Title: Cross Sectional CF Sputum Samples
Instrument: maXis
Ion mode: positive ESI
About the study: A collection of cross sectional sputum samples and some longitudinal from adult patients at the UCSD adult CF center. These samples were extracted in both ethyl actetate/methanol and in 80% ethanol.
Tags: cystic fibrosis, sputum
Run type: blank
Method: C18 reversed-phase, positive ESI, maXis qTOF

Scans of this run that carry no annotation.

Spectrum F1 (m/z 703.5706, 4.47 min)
    454.2602 / 11
    414.0174 / 8
    400.9355 / 8
    379.2361 / 8
    356.9112 / 8
    339.2794 / 13
    324.7612 / 8
    261.1840 / 9
    184.0502 / 100
    132.0685 / 8

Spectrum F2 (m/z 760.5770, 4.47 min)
    741.1273 / 17
    242.1284 / 16
    221.1048 / 16
    204.0746 / 15
    197.1139 / 15
    196.8376 / 15
    185.0486 / 27
    184.0478 / 100
    134.9693 / 14
    120.0474 / 14

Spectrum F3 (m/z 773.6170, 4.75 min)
    380.0300 / 14
    337.1477 / 13
    244.8521 / 13
    201.1172 / 16
    194.9742 / 15
    184.0491 / 100
    182.2316 / 15
    134.9703 / 20
    93.0325 / 13
    86.0557 / 12

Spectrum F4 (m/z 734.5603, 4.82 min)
    554.3095 / 10
    449.8643 / 10
    381.9976 / 10
    310.7392 / 10
    295.0835 / 9
    228.1217 / 10
    203.0307 / 11
    184.0992 / 12
    184.0497 / 100
    157.1089 / 11

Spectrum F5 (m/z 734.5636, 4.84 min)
    732.5634 / 20
    510.9844 / 14
    468.1334 / 22
    212.2552 / 15
    186.0548 / 14
    185.0482 / 42
    184.0511 / 100
    160.9930 / 14
    136.0443 / 15
    134.9703 / 16

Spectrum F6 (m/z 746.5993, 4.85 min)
    616.4490 / 15
    605.5388 / 22
    511.8673 / 16
    465.2146 / 15
    339.2733 / 15
    238.8264 / 16
    184.0499 / 100
    136.0443 / 18
    133.0735 / 17
    76.9681 / 17

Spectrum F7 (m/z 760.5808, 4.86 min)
    602.8921 / 9
    523.3491 / 9
    326.1673 / 10
    185.0825 / 12
    185.0541 / 28
    184.0510 / 100
    131.0172 / 10
    124.9617 / 11
    110.0381 / 17
    86.0576 / 9

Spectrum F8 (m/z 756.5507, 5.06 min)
    602.6284 / 8
    502.4776 / 7
    442.2189 / 7
    366.1342 / 9
    363.2715 / 12
    359.0198 / 8
    185.0586 / 7
    184.0493 / 100
    129.0716 / 7
    73.9158 / 7

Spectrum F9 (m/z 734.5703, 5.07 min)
    732.5632 / 11
    348.2029 / 9
    339.0818 / 9
    338.0905 / 8
    294.0908 / 9
    185.0492 / 10
    184.0505 / 100
    184.0211 / 9
    123.8550 / 10
    81.8827 / 9

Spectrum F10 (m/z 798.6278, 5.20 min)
    798.6240 / 13
    339.2794 / 19
    231.0439 / 14
    228.1218 / 12
    227.1589 / 16
    194.9795 / 21
    184.0507 / 100
    175.0465 / 13
    173.1053 / 12
    146.9536 / 12

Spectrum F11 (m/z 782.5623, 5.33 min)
    782.5665 / 9
    723.5467 / 7
    666.4807 / 8
    599.5060 / 10
    517.4131 / 7
    361.2650 / 6
    185.0515 / 14
    184.0503 / 100
    149.0117 / 7
    124.9700 / 11

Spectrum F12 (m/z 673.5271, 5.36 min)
    481.0623 / 9
    434.2286 / 9
    263.1121 / 10
    199.1456 / 12
    185.0449 / 10
    184.0484 / 100
    183.9616 / 10
    176.1240 / 12
    140.0391 / 10
    128.9225 / 10
